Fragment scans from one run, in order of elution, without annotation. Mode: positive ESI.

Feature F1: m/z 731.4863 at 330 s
194.986 <10000>
195.994 <490>
537.485 <2429>
538.487 <707>
622.030 <623>
644.006 <934>
731.481 <1490>

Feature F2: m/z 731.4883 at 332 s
194.986 <10000>
195.988 <961>
537.487 <1666>
538.491 <813>
644.008 <750>
731.496 <1306>

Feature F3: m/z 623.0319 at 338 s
289.933 <700>
290.916 <578>
291.928 <490>
329.949 <466>
331.945 <1540>
351.952 <918>
353.949 <537>
393.965 <2471>
413.972 <1721>
415.967 <1536>
455.984 <2054>
457.980 <599>
475.990 <2405>
477.986 <3926>
540.004 <10000>
541.007 <866>
558.015 <3150>
623.032 <8485>

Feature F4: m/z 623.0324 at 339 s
269.925 <488>
287.936 <493>
289.932 <767>
291.927 <474>
331.945 <1300>
333.939 <483>
351.952 <1068>
393.964 <2502>
413.971 <1614>
415.967 <1313>
455.983 <1976>
457.979 <711>
475.990 <2320>
477.985 <3839>
540.004 <10000>
541.007 <1060>
558.015 <3182>
623.031 <8653>

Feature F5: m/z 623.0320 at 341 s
269.925 <540>
289.932 <854>
290.916 <471>
291.928 <510>
331.946 <1447>
351.952 <867>
373.957 <506>
393.965 <2468>
413.971 <1619>
415.967 <1497>
455.983 <2024>
457.980 <532>
475.990 <2341>
477.986 <3815>
540.004 <10000>
541.007 <939>
558.015 <3227>
623.032 <8324>

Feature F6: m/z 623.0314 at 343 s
289.931 <741>
290.917 <487>
331.945 <1378>
351.952 <949>
353.948 <458>
373.956 <536>
393.964 <2315>
395.960 <462>
413.970 <1619>
415.967 <1417>
455.983 <1967>
457.979 <682>
475.989 <2198>
477.986 <3901>
540.004 <10000>
541.006 <942>
558.014 <3323>
623.032 <8046>

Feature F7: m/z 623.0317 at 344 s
269.923 <561>
289.932 <785>
291.928 <470>
331.944 <1297>
351.952 <895>
373.956 <534>
393.963 <2679>
395.960 <503>
413.970 <1570>
415.967 <1488>
455.983 <2022>
457.980 <659>
475.991 <2202>
477.985 <3911>
540.004 <10000>
541.006 <1016>
558.016 <3402>
623.032 <8781>

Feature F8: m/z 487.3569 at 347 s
179.084 <502>
228.217 <814>
307.100 <583>
485.113 <2908>
487.356 <10000>

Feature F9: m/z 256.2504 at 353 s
69.041 <476>
88.049 <1686>
102.066 <1115>
116.079 <503>
148.993 <748>
256.250 <10000>

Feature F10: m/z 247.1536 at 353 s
91.028 <454>
98.033 <500>
120.058 <2612>
124.064 <10000>
125.067 <1059>
148.065 <2795>
154.052 <934>
165.093 <743>

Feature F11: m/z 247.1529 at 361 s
98.036 <599>
107.037 <625>
120.057 <1482>
124.064 <10000>
125.065 <528>
148.067 <3152>
149.070 <593>
154.053 <580>
165.094 <1199>

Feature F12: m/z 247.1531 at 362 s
103.029 <496>
107.035 <823>
120.057 <1043>
124.064 <10000>
125.066 <614>
148.066 <2744>
154.053 <1544>
165.094 <586>
172.091 <558>
189.094 <440>

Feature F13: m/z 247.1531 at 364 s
70.037 <660>
98.034 <493>
103.029 <461>
107.037 <1115>
120.058 <1224>
124.064 <10000>
125.067 <724>
148.067 <2979>
154.052 <1479>
165.096 <679>
172.094 <474>
189.096 <512>

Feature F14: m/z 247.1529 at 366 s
70.036 <711>
98.034 <511>
103.028 <574>
107.037 <980>
120.057 <867>
124.064 <10000>
125.068 <761>
148.066 <3401>
154.053 <2040>
165.090 <630>

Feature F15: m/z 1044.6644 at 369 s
182.984 <122>
194.983 <152>
299.040 <124>
707.440 <137>
740.462 <108>
753.478 <126>
1041.594 <118>
1044.662 <10000>

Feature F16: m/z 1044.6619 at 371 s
753.482 <396>
1044.664 <10000>

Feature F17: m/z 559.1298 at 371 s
357.061 <594>
559.129 <10000>

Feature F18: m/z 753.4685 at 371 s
198.958 <10000>
216.970 <781>
475.239 <912>
497.224 <541>
753.469 <9673>

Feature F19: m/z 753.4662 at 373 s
194.987 <1019>
198.958 <8223>
216.969 <981>
301.201 <556>
437.192 <548>
475.236 <564>
489.253 <850>
497.225 <1120>
511.237 <548>
735.494 <510>
751.380 <610>
753.467 <10000>

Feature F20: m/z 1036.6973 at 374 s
227.161 <2815>
245.173 <1403>
342.194 <1838>
352.239 <2646>
360.207 <1384>
441.267 <4214>
465.331 <1747>
483.340 <2321>
572.366 <1499>
578.418 <2100>
596.423 <2939>
667.436 <1421>
685.452 <10000>
686.454 <4099>
695.493 <1243>
923.616 <1458>
1018.687 <1554>
1036.695 <8599>

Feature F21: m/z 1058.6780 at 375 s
753.472 <73>
814.496 <86>
1058.679 <10000>

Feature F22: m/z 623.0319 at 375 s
269.924 <529>
289.932 <701>
290.917 <544>
331.945 <1438>
351.951 <1008>
353.947 <554>
373.958 <590>
393.964 <2549>
413.971 <1629>
415.967 <1563>
455.983 <2017>
457.979 <777>
475.990 <2346>
477.986 <3870>
540.004 <10000>
541.007 <968>
558.016 <3267>
623.032 <8478>

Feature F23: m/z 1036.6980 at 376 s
227.160 <2678>
229.103 <1306>
245.172 <1401>
326.233 <1317>
328.178 <1869>
342.195 <1335>
352.241 <2781>
370.251 <1486>
441.267 <5186>
465.328 <2249>
483.341 <2900>
554.352 <1776>
596.426 <3674>
685.451 <10000>
686.453 <3884>
711.458 <1364>
923.612 <1355>
1036.696 <8232>

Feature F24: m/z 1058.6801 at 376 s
194.983 <57>
707.477 <56>
814.497 <83>
1058.678 <10000>

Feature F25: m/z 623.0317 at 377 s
269.926 <478>
289.933 <707>
329.949 <518>
331.945 <1310>
333.940 <437>
351.952 <1078>
373.956 <456>
393.963 <2065>
413.972 <1335>
415.967 <1431>
455.983 <2111>
457.980 <662>
475.989 <2086>
477.987 <3594>
540.004 <10000>
541.008 <956>
558.015 <3100>
623.031 <8184>

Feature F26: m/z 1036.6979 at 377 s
227.162 <2883>
229.106 <1560>
328.175 <3354>
342.191 <1960>
352.239 <2751>
370.253 <2181>
441.267 <5015>
442.271 <1573>
465.325 <2273>
483.340 <3491>
578.417 <1619>
596.423 <3091>
597.430 <1405>
685.450 <10000>
686.450 <3892>
695.492 <1732>
1018.683 <1458>
1036.697 <7124>

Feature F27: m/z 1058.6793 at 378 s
753.467 <180>
814.516 <111>
1058.680 <10000>

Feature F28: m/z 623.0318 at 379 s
269.925 <567>
287.936 <509>
289.933 <805>
331.945 <1398>
351.952 <1111>
353.948 <555>
393.964 <2763>
395.960 <511>
413.971 <1556>
415.967 <1548>
455.984 <2281>
457.979 <694>
475.990 <2407>
477.986 <3978>
540.004 <10000>
541.008 <989>
558.015 <3120>
623.032 <8536>

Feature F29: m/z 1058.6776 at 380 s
753.455 <459>
1058.678 <10000>

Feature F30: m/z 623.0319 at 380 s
289.933 <789>
290.916 <561>
291.927 <426>
331.945 <1340>
351.953 <1035>
373.958 <515>
393.964 <2404>
413.971 <1494>
415.967 <1428>
455.983 <2119>
457.980 <658>
475.990 <2479>
477.985 <4052>
478.981 <423>
540.004 <10000>
541.006 <1016>
558.015 <3273>
623.032 <9129>

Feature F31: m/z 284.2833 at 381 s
69.042 <438>
74.029 <349>
83.058 <480>
88.049 <1104>
102.065 <699>
116.084 <307>
130.099 <405>
135.095 <554>
284.284 <10000>

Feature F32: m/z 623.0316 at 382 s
269.925 <690>
287.937 <541>
289.932 <862>
331.945 <1381>
351.952 <1295>
353.947 <540>
373.957 <611>
393.964 <2673>
413.970 <1819>
415.967 <1574>
455.984 <2232>
457.979 <709>
475.989 <2595>
477.986 <4308>
540.004 <10000>
541.007 <1026>
558.014 <3741>
623.031 <9239>

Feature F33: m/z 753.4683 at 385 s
176.975 <493>
198.956 <7969>
216.970 <1887>
301.207 <840>
750.533 <840>
753.469 <10000>

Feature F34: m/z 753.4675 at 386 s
194.985 <419>
198.958 <7129>
216.970 <1924>
475.241 <425>
497.221 <1190>
511.239 <616>
512.239 <407>
523.460 <425>
750.525 <925>
751.532 <586>
753.470 <10000>

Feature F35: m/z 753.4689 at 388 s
194.985 <864>
198.958 <8618>
199.957 <486>
216.970 <1716>
475.236 <750>
497.225 <834>
537.489 <504>
751.469 <414>
753.467 <10000>

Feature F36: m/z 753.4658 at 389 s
176.973 <522>
198.958 <9712>
216.970 <659>
301.203 <796>
475.243 <735>
511.242 <644>
753.468 <10000>

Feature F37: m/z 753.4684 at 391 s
176.975 <529>
194.986 <852>
198.957 <10000>
216.968 <995>
475.238 <762>
751.508 <471>
753.466 <9551>

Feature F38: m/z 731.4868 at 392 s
194.986 <10000>
537.486 <1595>
538.488 <508>
559.466 <447>
731.486 <1077>

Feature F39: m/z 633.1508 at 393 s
184.872 <212>
225.045 <255>
242.836 <242>
284.993 <261>
356.062 <324>
357.058 <206>
631.473 <497>
633.149 <10000>

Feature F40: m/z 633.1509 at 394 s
223.050 <196>
225.032 <219>
300.049 <240>
301.044 <345>
355.056 <200>
356.063 <275>
357.061 <401>
361.022 <163>
573.451 <184>
631.429 <182>
631.496 <205>
633.150 <10000>

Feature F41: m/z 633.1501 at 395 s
91.032 <167>
167.034 <217>
223.049 <325>
224.044 <175>
225.030 <246>
287.004 <151>
299.051 <439>
301.047 <358>
305.005 <151>
355.060 <410>
356.066 <274>
357.060 <423>
358.057 <158>
361.017 <285>
373.091 <151>
631.440 <329>
633.150 <10000>

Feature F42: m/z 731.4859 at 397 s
194.986 <10000>
195.990 <463>
537.486 <1252>
538.487 <611>
731.484 <1113>

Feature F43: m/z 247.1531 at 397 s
107.036 <1348>
120.058 <821>
124.064 <10000>
125.068 <637>
148.067 <3110>
165.096 <433>
189.095 <420>

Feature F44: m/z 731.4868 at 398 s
194.986 <10000>
195.990 <530>
537.486 <1389>
538.490 <643>
731.488 <1289>

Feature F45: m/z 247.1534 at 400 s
107.035 <732>
120.057 <724>
124.064 <10000>
125.068 <560>
148.065 <1930>
165.093 <1033>

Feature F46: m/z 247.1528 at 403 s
83.032 <531>
107.037 <1050>
120.058 <673>
124.064 <10000>
125.068 <634>
148.066 <3218>
165.092 <1064>

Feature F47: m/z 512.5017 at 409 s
88.048 <648>
209.066 <496>
228.220 <782>
251.111 <688>
256.252 <10000>
257.256 <2433>
274.261 <974>
283.252 <5298>
284.254 <1581>
311.285 <864>
312.287 <449>
509.272 <403>
512.502 <4773>

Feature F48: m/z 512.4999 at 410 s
88.049 <531>
95.061 <444>
101.036 <481>
123.018 <438>
195.084 <425>
228.216 <806>
255.220 <425>
256.251 <6724>
257.255 <2312>
274.263 <687>
283.253 <10000>
284.255 <1306>
312.288 <581>
509.262 <475>
510.321 <463>
512.501 <3474>

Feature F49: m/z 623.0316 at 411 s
269.925 <461>
289.932 <737>
331.944 <1395>
333.939 <570>
351.952 <978>
353.948 <527>
373.958 <473>
393.965 <2512>
413.971 <1711>
415.967 <1315>
455.983 <2014>
457.979 <676>
475.990 <2386>
477.986 <3796>
540.004 <10000>
541.008 <887>
558.015 <2997>
623.032 <8509>

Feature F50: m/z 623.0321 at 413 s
289.932 <626>
290.915 <505>
329.948 <501>
331.945 <1212>
351.952 <956>
353.948 <471>
393.964 <2146>
413.971 <1433>
415.966 <1150>
455.983 <2057>
457.979 <677>
475.989 <2339>
477.986 <3959>
478.981 <440>
540.004 <10000>
541.007 <993>
558.014 <3515>
623.032 <9174>

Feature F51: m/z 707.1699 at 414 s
95.059 <263>
194.985 <353>
207.199 <191>
239.221 <252>
299.051 <378>
355.061 <226>
356.060 <213>
357.064 <331>
431.083 <201>
495.265 <281>
537.484 <3525>
538.490 <620>
539.490 <201>
551.327 <365>
565.520 <275>
607.388 <262>
705.528 <198>
707.170 <10000>

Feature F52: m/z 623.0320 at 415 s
269.924 <582>
287.936 <671>
289.932 <805>
290.918 <479>
291.928 <565>
331.945 <1254>
351.952 <742>
393.965 <2633>
413.971 <1490>
415.967 <1385>
455.984 <1958>
457.977 <765>
475.990 <2287>
477.986 <3865>
540.004 <10000>
541.006 <1245>
558.015 <3079>
623.032 <8585>

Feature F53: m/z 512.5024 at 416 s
123.022 <490>
162.886 <552>
181.065 <717>
184.872 <1359>
211.190 <621>
228.216 <993>
237.094 <462>
256.251 <9585>
257.255 <1289>
274.262 <1145>
283.252 <10000>
284.256 <2869>
311.282 <738>
509.311 <2441>
510.273 <565>
510.317 <1510>
512.501 <7012>

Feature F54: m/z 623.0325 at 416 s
287.936 <627>
289.933 <891>
290.916 <516>
331.945 <1323>
351.952 <910>
353.949 <553>
373.958 <602>
393.964 <2376>
413.971 <1551>
415.966 <1291>
455.983 <2145>
457.980 <686>
475.989 <1890>
477.986 <3719>
540.003 <10000>
541.007 <1075>
558.015 <3256>
623.032 <8202>

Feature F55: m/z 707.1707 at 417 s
109.076 <744>
194.987 <887>
240.954 <714>
299.245 <882>
313.267 <648>
439.190 <734>
495.260 <1687>
537.488 <8228>
538.488 <1748>
539.504 <571>
551.327 <851>
552.330 <591>
565.514 <969>
566.522 <897>
607.392 <912>
608.392 <1443>
663.456 <872>
707.169 <10000>

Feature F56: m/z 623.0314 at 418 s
269.924 <685>
287.937 <464>
289.932 <808>
290.916 <504>
331.944 <1382>
351.951 <964>
353.950 <428>
393.965 <2339>
413.971 <1479>
415.968 <1238>
455.983 <2033>
457.978 <716>
475.990 <2301>
477.986 <3744>
540.004 <10000>
541.006 <949>
558.015 <3320>
623.031 <8219>

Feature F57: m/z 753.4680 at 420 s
88.086 <1396>
198.957 <9746>
199.963 <400>
216.971 <1396>
301.200 <593>
475.238 <919>
489.266 <436>
497.219 <942>
685.445 <868>
686.443 <569>
750.411 <551>
751.509 <528>
753.465 <10000>

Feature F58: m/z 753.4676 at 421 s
88.085 <1036>
176.974 <319>
198.958 <7480>
216.968 <586>
437.198 <399>
475.233 <446>
497.222 <435>
685.437 <2001>
686.439 <530>
687.440 <550>
750.403 <331>
750.531 <355>
751.473 <347>
751.524 <343>
753.469 <10000>

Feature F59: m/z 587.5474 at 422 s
184.870 <378>
519.258 <880>
558.009 <1017>
571.463 <265>
585.485 <607>
585.529 <353>
586.045 <339>
587.548 <10000>

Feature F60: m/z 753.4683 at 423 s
88.085 <1927>
176.975 <633>
184.872 <489>
198.957 <8623>
199.963 <403>
200.935 <479>
216.968 <1343>
235.115 <412>
475.244 <532>
497.217 <642>
685.441 <2527>
686.439 <892>
735.445 <398>
750.507 <350>
751.527 <355>
753.468 <10000>

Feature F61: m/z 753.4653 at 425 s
88.085 <2074>
198.958 <8682>
199.963 <670>
216.972 <877>
240.950 <378>
287.183 <383>
301.198 <351>
346.773 <415>
475.234 <542>
497.222 <1085>
685.437 <1876>
686.440 <1542>
735.450 <558>
750.414 <659>
751.497 <372>
753.467 <10000>

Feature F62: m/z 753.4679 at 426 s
88.085 <1891>
158.944 <460>
198.958 <7617>
199.962 <520>
216.968 <1249>
226.938 <323>
267.110 <327>
423.193 <327>
475.237 <706>
497.220 <721>
511.243 <331>
685.438 <1229>
686.430 <641>
750.420 <338>
751.507 <351>
753.467 <10000>

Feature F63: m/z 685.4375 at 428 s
685.438 <10000>

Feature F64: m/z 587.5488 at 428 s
158.944 <103>
184.869 <177>
255.216 <94>
259.044 <82>
476.004 <92>
519.259 <247>
529.472 <85>
558.015 <182>
585.435 <150>
585.485 <299>
586.043 <172>
587.547 <10000>

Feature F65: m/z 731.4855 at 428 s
194.986 <10000>
537.484 <1816>
538.485 <952>
559.468 <506>
686.438 <974>
687.446 <2961>
688.451 <519>
731.484 <1242>

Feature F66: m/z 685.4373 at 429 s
685.437 <10000>

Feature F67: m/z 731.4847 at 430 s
194.986 <10000>
195.989 <645>
537.489 <1190>
538.492 <558>
686.443 <588>
687.443 <3069>
688.450 <617>
731.487 <988>

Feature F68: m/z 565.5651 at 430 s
158.944 <449>
281.284 <1218>
282.268 <10000>
283.272 <1846>
284.285 <532>
299.295 <1697>
309.317 <1031>
310.301 <9067>
311.303 <2202>
312.310 <407>
327.327 <2106>

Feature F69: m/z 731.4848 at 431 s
194.986 <10000>
537.485 <1534>
538.488 <869>
686.443 <1007>
687.442 <3735>
688.447 <567>
731.488 <1400>

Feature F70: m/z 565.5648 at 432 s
184.873 <450>
281.284 <1941>
282.268 <9731>
283.271 <2859>
284.284 <492>
299.296 <1713>
300.297 <509>
309.317 <1896>
310.300 <10000>
311.303 <3174>
312.305 <562>
327.326 <1803>
328.331 <596>
565.567 <745>

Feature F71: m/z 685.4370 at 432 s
311.284 <51>
685.436 <10000>

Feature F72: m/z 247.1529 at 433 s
83.033 <427>
107.037 <780>
120.059 <415>
124.065 <10000>
125.068 <622>
148.066 <2644>
165.094 <1143>

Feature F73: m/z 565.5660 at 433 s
281.284 <1483>
282.267 <10000>
283.269 <1766>
284.278 <892>
299.295 <1699>
300.296 <521>
309.316 <1549>
310.301 <9707>
311.302 <2404>
327.328 <1846>
328.329 <487>

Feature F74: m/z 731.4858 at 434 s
194.986 <10000>
537.485 <1600>
538.494 <792>
686.440 <1186>
687.443 <4612>
688.444 <1035>
731.486 <886>

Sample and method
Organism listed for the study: Skin microbe isolates
Acquired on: impact HD
Preparation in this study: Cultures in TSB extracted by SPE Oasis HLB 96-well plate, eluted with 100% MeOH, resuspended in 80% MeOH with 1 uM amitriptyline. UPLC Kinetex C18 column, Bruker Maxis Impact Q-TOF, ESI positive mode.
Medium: TSB
Material: culture extract of skin isolate
Extract: SPE HLB, 100% MeOH elution
Setting: human skin isolate
Dataset: Human Skin Microbiome Isolates
Keywords: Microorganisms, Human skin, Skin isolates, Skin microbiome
